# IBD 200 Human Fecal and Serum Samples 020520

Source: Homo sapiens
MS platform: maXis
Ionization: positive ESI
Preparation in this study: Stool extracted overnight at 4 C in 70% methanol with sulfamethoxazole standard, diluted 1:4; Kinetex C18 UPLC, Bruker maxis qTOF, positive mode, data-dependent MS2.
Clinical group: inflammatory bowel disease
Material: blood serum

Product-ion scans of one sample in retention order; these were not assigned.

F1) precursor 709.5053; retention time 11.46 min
# mz,RelativeIntensity
90.9775,7.5
123.0421,8.0
125.0204,5.5
151.0721,5.1
158.9639,6.0
197.0771,5.0
216.9223,4.6
235.1301,6.9
323.1509,5.6
337.1542,5.3
367.1540,5.3
394.2709,4.1
411.1980,4.1
641.4282,4.4
641.5084,100.0
642.5068,41.8
643.5129,8.9
707.1601,4.3
707.6467,4.8

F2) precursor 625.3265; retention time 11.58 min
# mz,RelativeIntensity
125.9852,2.2
178.0916,2.4
194.0965,2.1
277.1341,2.1
373.9587,2.4
393.9711,5.1
475.9870,4.2
477.9820,4.2
478.9902,4.2
540.0040,11.9
540.9953,2.3
558.0156,3.0
622.0228,100.0
622.9129,2.7
623.0201,25.9
623.3713,2.5

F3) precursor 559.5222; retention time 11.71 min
# mz,RelativeIntensity
181.0828,89.4
189.9673,92.1
205.0813,100.0
311.1399,93.4
329.1774,88.1
351.1794,96.1
357.1440,90.8
557.2963,77.6

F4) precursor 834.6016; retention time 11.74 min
# mz,RelativeIntensity
86.0967,9.1
146.9795,16.8
172.9805,3.5
184.0758,4.8
226.9514,3.3
341.3026,4.2
353.1591,4.0
367.1608,4.8
379.1735,4.2
397.2025,3.3
627.5173,5.1
628.5224,4.3
649.5042,40.6
650.5073,26.5
651.5152,7.2
652.5106,4.2
722.4615,3.6
766.5613,4.5
772.4927,3.9
773.4153,5.6
773.5021,43.9
774.5125,16.0
775.5156,11.2
776.5067,4.5
780.5421,5.8
781.5481,4.4
832.3427,3.9
832.5706,59.5
832.6505,100.0

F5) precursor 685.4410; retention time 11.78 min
# mz,RelativeIntensity
124.0867,26.7
191.0626,20.2
209.0778,29.0
223.0920,21.5
237.1129,33.9
249.1042,19.2
367.1812,20.9
683.6212,100.0

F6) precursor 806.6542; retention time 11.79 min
# mz,RelativeIntensity
86.0984,5.5
146.9825,14.1
184.0741,100.0
185.0751,4.0
264.2633,6.4
435.1949,3.9
543.2206,3.8
599.6466,3.4
621.4756,3.9
623.4972,8.7
625.5111,9.0
650.4996,3.4
672.6136,11.1
673.6174,7.6
745.4902,6.9
748.4694,3.8
749.5043,8.2
803.1872,5.0
804.5251,4.1

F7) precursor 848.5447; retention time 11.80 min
# mz,RelativeIntensity
86.0976,3.4
146.9860,9.7
261.1029,2.6
483.2202,2.6
597.4776,12.1
598.4789,7.3
721.4686,29.7
722.4745,7.8
723.4802,4.2
724.4806,3.0
780.5406,100.0
781.5410,50.0
782.5526,22.7
783.5566,6.1

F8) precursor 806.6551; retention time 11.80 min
# mz,RelativeIntensity
86.0963,5.7
146.9802,7.6
184.0735,100.0
185.0812,6.1
295.1508,5.2
321.1252,3.8
418.9908,3.4
621.4798,5.7
622.4821,3.9
623.4973,3.3
625.5195,7.8
626.5059,6.8
637.3437,3.2
670.6155,4.3
672.6158,8.9
673.6282,7.4
729.5129,3.1
745.4647,3.1
747.4972,5.1
749.4887,9.4
750.4901,3.8
803.4438,3.3
803.5211,3.1
804.5405,10.6

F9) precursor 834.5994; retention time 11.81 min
# mz,RelativeIntensity
86.0962,7.1
146.9838,30.4
184.0740,16.5
210.0845,7.0
247.1613,7.7
341.3061,5.7
489.2404,5.8
627.5234,8.9
629.5704,6.1
649.5080,70.2
650.5151,22.1
651.5239,18.1
707.4954,6.1
721.4781,12.0
771.4668,5.9
773.3900,5.5
773.4969,56.2
774.5005,23.3
775.5088,17.6
776.5077,9.2
780.5454,9.6
780.6024,6.0
781.5567,6.0
830.5645,5.6
831.5579,5.6
832.5703,100.0
832.6506,61.5

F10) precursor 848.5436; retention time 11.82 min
# mz,RelativeIntensity
146.9817,8.7
226.9441,3.6
384.2242,2.8
479.2369,2.7
519.2712,4.0
575.5035,4.2
597.4768,18.0
598.4799,5.4
599.4885,5.7
721.4712,29.9
722.4684,4.7
723.4752,5.9
780.5408,100.0
781.5420,59.8
782.5537,22.5
783.5583,3.8
845.7051,3.0

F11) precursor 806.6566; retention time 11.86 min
# mz,RelativeIntensity
146.9815,11.2
184.0735,100.0
251.1203,3.5
301.1387,3.0
381.1937,4.2
603.5294,8.3
621.4737,7.1
622.4874,3.8
624.4885,3.9
625.5105,8.9
670.5905,4.5
672.6090,12.5
745.4697,3.3
747.5161,3.4
748.4833,3.4
749.4985,8.1
750.5031,4.6
780.5373,4.2
804.5663,3.2
806.6587,7.6

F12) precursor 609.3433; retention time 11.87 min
# mz,RelativeIntensity
90.9792,86.6
123.0460,100.0
137.0582,48.0
181.0869,45.7
182.0913,44.9
209.0793,82.7
263.1302,59.1
295.1569,47.3
307.1512,52.0
351.1784,53.6
365.1967,46.5
607.3184,99.2

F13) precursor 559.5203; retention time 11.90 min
# mz,RelativeIntensity
158.9667,74.8
183.0639,68.9
197.0836,83.2
211.0966,47.9
219.1315,55.4
253.1046,73.1
317.1820,48.7
331.2552,52.1
494.7716,49.6
519.2551,55.4
557.2684,49.6
557.4249,67.2
557.4947,100.0

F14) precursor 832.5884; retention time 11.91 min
# mz,RelativeIntensity
86.0966,15.3
146.9825,60.0
184.0732,15.0
226.9524,7.8
311.1472,9.5
341.3050,10.9
372.2308,6.9
625.5210,6.5
627.5262,14.6
628.5297,7.3
629.5441,8.5
647.4892,9.9
649.5046,100.0
650.5160,37.2
651.5184,32.1
652.5151,9.9
772.5035,7.4
773.4974,81.3
774.4980,38.0
775.5143,28.1
776.4966,5.9
780.5320,8.6
830.5673,13.0

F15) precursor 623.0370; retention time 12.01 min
# mz,RelativeIntensity
132.9854,9.3
205.0847,10.2
206.9717,9.9
217.1015,8.4
250.1792,9.0
279.1223,15.2
331.9470,9.6
373.1743,11.2
393.9647,29.0
475.9885,8.8
477.9870,34.9
478.9828,8.5
516.2693,8.5
538.3054,9.0
540.0027,100.0
541.0059,24.7
558.0130,35.9
621.3187,10.0
621.3613,10.7
621.4319,11.3

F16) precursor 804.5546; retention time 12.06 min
# mz,RelativeIntensity
86.0974,5.8
146.9822,18.8
184.0737,100.0
185.0778,4.0
385.2745,2.2
575.5027,2.8
597.4913,2.2
603.5224,3.0
621.4794,5.7
622.4780,3.3
623.4914,13.4
624.5630,2.7
625.5159,7.3
626.5081,3.0
721.4691,2.4
722.4729,2.6
745.4678,4.7
746.4493,2.2
747.4806,7.5
748.4863,2.3
749.4955,11.8
750.4935,4.3
773.5007,2.1
780.5441,3.7
781.5491,4.2
802.6471,2.3

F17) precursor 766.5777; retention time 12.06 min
# mz,RelativeIntensity
120.9657,3.7
145.1051,5.7
146.9798,11.8
164.0065,8.9
179.0037,4.2
181.0841,4.0
184.0733,100.0
185.0758,22.8
186.0785,6.1
187.0800,6.0
341.3007,3.7
354.2759,4.2
475.2266,3.9
561.5210,4.4
583.5023,3.9
603.5206,5.7
623.4989,42.3
624.4954,27.1
625.4940,6.1
627.5251,5.7
705.4695,3.8
707.4901,13.2
708.4985,10.7
709.5017,7.5
710.5235,5.9
762.5829,8.9
763.5834,5.6

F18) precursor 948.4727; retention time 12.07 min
# mz,RelativeIntensity
176.0792,4.7
351.1764,4.2
597.4774,5.9
611.3093,6.3
721.4727,15.7
722.4706,4.2
723.4180,5.5
723.4822,7.2
780.5379,100.0
781.5422,51.0
782.5634,20.6
783.5598,6.5
808.5737,12.1
809.5806,5.1
810.5778,5.2
838.5092,4.7
848.5317,5.4
876.5607,4.1
945.3416,4.1
945.7632,4.7

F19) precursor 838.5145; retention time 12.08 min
# mz,RelativeIntensity
86.0972,6.4
146.9826,36.4
184.0737,65.9
216.9229,5.4
597.4791,12.2
598.4852,3.8
599.4973,6.2
629.5511,10.0
650.5123,4.8
651.5191,25.6
652.4577,4.1
652.5328,12.4
653.5318,5.8
721.4670,25.2
722.4658,11.5
723.4756,5.6
766.5563,4.9
767.5562,7.0
775.5176,25.2
776.5159,26.2
777.5273,4.8
777.5884,5.8
778.6097,8.7
779.6058,4.1
780.5399,100.0
781.5484,46.9
782.5521,21.4
783.4964,5.4
783.5624,11.3
788.5048,4.8
834.5871,39.8
835.4915,6.8
835.5931,33.3
835.6660,7.2
836.6049,21.2
838.5028,17.6

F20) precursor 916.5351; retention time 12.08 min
# mz,RelativeIntensity
158.9624,2.8
184.0695,2.4
597.4780,5.4
721.4619,8.4
722.4632,7.6
723.4724,6.7
723.5217,3.1
756.5510,2.5
780.5461,100.0
781.5443,53.6
782.5582,24.9
783.4806,2.4
783.5670,7.5
784.5589,3.7
832.5754,6.5
833.5767,3.4
848.5332,7.8
849.5229,2.4
850.5292,3.0
913.7564,2.7

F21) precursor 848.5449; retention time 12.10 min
# mz,RelativeIntensity
86.0979,3.2
146.9817,10.1
184.0746,4.4
597.4774,9.6
598.4800,5.9
599.4935,2.6
652.4595,2.0
721.4719,27.4
722.4742,9.1
723.4776,6.3
724.4858,2.4
780.5413,100.0
781.5457,46.8
782.5568,24.5
783.5625,8.8
784.5523,3.7

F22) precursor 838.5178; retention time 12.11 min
# mz,RelativeIntensity
86.0982,15.3
146.9831,36.8
164.9908,4.5
184.0735,100.0
185.0758,6.6
226.9482,4.1
491.2650,5.1
575.4974,7.4
577.5024,5.3
597.4756,10.3
598.4794,4.8
629.5461,9.2
630.5516,9.7
650.5139,5.9
651.5269,40.3
651.5856,6.0
652.5267,20.3
652.5897,8.6
653.5403,4.5
654.6119,14.5
721.4726,24.9
722.4781,6.0
723.4767,5.7
766.5731,4.2
767.5867,4.6
775.5173,26.7
776.5181,28.6
778.6024,17.3
779.6035,7.8
780.5439,76.5
781.5464,36.0
782.5569,13.3
783.5563,6.1
834.5858,50.4
835.5934,54.3
836.6047,25.7

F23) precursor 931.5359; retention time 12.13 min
# mz,RelativeIntensity
184.0739,3.8
283.0173,6.0
286.9895,100.0
287.9921,5.4
304.9989,8.1
627.2921,2.2
721.4600,3.1
780.5428,16.0
781.5410,6.5
782.5729,6.2
797.5167,2.6
809.5673,2.0
860.6057,2.0
929.5034,12.8

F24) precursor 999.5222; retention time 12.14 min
# mz,RelativeIntensity
86.0982,2.2
184.0764,3.1
286.9911,11.9
308.9705,11.7
362.9261,3.6
430.9131,3.4
498.8999,2.5
566.8872,2.4
608.8685,2.0
702.8477,2.2
721.4740,4.1
725.5660,2.0
780.5457,15.4
781.5290,6.4
782.5714,3.1
783.5425,2.3
796.5247,2.5
807.5518,3.3
832.5675,4.3
848.5198,4.3
859.6071,2.1
865.5253,2.2
930.5081,4.7
931.5147,100.0
932.5211,54.0
933.5243,24.8
934.5237,4.9

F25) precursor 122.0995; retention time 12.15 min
# mz,RelativeIntensity
62.9318,2.3
65.0398,3.6
66.0478,6.5
77.0398,38.0
78.0367,4.7
79.0553,38.8
80.0526,9.1
81.0700,4.5
91.0568,2.0
92.0509,14.0
93.0681,4.4
94.0671,7.2
95.0497,4.9
104.0520,3.4
105.0488,6.6
106.0662,100.0
107.0487,2.0
107.0734,33.4
108.0786,4.6
120.0823,49.4
122.0967,61.0

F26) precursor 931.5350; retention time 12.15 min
# mz,RelativeIntensity
158.9637,9.4
226.9518,36.1
227.9524,6.0
286.9906,100.0
287.9977,5.1
326.8993,5.1
336.9280,4.5
362.9261,7.4
378.9172,4.3
430.9158,7.4
432.9151,4.3
464.8844,4.6
566.8802,4.4
592.8116,8.0
597.4891,5.8
608.8687,7.3
673.4941,4.6
723.4856,5.0
724.5476,5.2
757.5386,4.5
780.5434,41.8
781.5347,16.9
782.5541,26.2
792.5802,12.5
793.6013,6.0
794.5705,6.0
796.5161,5.8
797.6080,4.7
807.5595,5.2
929.4697,12.0
929.5124,9.4

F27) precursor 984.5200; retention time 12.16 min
# mz,RelativeIntensity
226.9537,4.3
362.9257,5.5
430.9134,2.0
566.8807,2.4
597.4846,3.6
650.8623,2.3
721.4690,6.3
722.4672,2.4
723.4869,2.5
724.4789,2.4
780.5435,100.0
781.5471,47.1
782.5568,39.1
783.5668,16.6
784.5802,3.2
848.5280,24.5
849.5288,8.8
850.5401,9.7
851.5533,2.6

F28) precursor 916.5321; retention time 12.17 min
# mz,RelativeIntensity
86.0994,2.5
146.9850,2.8
226.9510,5.2
283.0147,3.4
325.0087,3.9
362.9276,3.4
575.4979,2.3
597.4881,6.7
711.5331,2.4
721.4811,16.9
722.4755,7.1
723.4869,4.7
724.4896,3.4
780.5479,100.0
781.5530,48.5
782.5616,34.5
783.5649,11.7
784.5726,2.4
834.5933,2.1
848.5432,6.5
849.5350,2.6
850.5406,3.2

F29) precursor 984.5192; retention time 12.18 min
# mz,RelativeIntensity
226.9594,5.7
575.4944,3.9
597.4804,6.3
721.4836,11.2
722.4890,5.4
723.4917,5.2
775.5261,5.1
780.5469,100.0
781.5500,39.6
782.5695,37.7
783.5753,11.9
784.5767,4.8
832.5771,4.8
833.5836,6.4
834.5939,5.6
835.5945,5.8
848.5321,8.4
849.5408,4.4
850.5550,5.8
851.5587,4.0

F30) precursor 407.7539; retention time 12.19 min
# mz,RelativeIntensity
86.0988,49.8
95.0890,11.7
125.0006,38.2
152.9967,11.9
154.9670,11.9
155.0033,13.5
163.0183,69.4
165.0220,25.7
169.0280,13.5
170.9964,43.9
171.0329,12.8
174.9908,16.3
179.0389,19.9
181.0264,24.6
181.0542,20.9
182.9987,29.6
184.0760,100.0
184.9852,13.7
185.0132,36.6
187.0098,14.0
189.0102,36.4
191.0077,12.9
195.0658,14.5
197.0111,13.7
199.0036,32.0
199.0265,19.6
213.0493,11.7
225.0430,23.2
239.0583,23.5
240.1019,20.2
253.0713,13.1
258.0030,11.6
334.1707,34.7
335.1664,42.7
336.1686,15.3
337.1702,73.4

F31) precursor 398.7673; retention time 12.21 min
# mz,RelativeIntensity
86.0984,18.5
115.9640,2.6
125.0020,14.2
163.0171,9.9
181.0275,2.1
184.0764,6.7
240.0379,2.6
295.1961,8.7
313.2060,10.0
319.1967,100.0
320.1992,20.4
321.2097,14.7
331.2153,4.7
337.2071,98.5
338.2118,18.2
339.2197,27.7
340.2249,5.4
355.2184,7.8
357.2342,2.9
390.2965,2.6

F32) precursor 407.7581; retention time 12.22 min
# mz,RelativeIntensity
86.0994,33.5
109.1050,15.5
125.0032,36.0
153.0244,7.8
163.0178,38.4
170.9984,8.9
174.9906,7.8
181.0293,12.4
184.0773,31.4
185.0126,24.5
187.0072,8.7
188.9206,11.7
195.0444,11.9
199.0037,11.5
203.0238,15.1
206.9282,11.5
214.9188,27.4
229.0563,8.5
232.9319,19.0
239.2398,12.4
295.1982,20.5
313.2083,14.5
317.1808,8.9
321.2302,7.7
329.1791,9.4
332.2245,7.8
333.1526,24.8
334.1703,28.0
335.1662,100.0
336.1723,23.8
337.1837,23.5
338.1733,10.5
343.1977,8.0
347.1868,10.6
354.1844,8.0
355.1921,12.2

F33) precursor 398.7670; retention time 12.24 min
# mz,RelativeIntensity
86.0989,16.3
115.9623,2.9
125.0033,7.9
162.9466,2.6
163.0165,10.4
166.0645,4.3
181.0304,4.6
184.0760,3.2
214.9216,3.5
283.2699,2.0
295.1982,12.4
313.2082,11.3
314.2096,2.2
319.1970,100.0
320.1999,20.4
321.2114,15.4
322.2135,4.6
331.2176,10.3
337.2070,96.7
338.2086,23.2
339.2192,19.3
340.2230,5.1
355.2153,5.2
357.2333,2.8
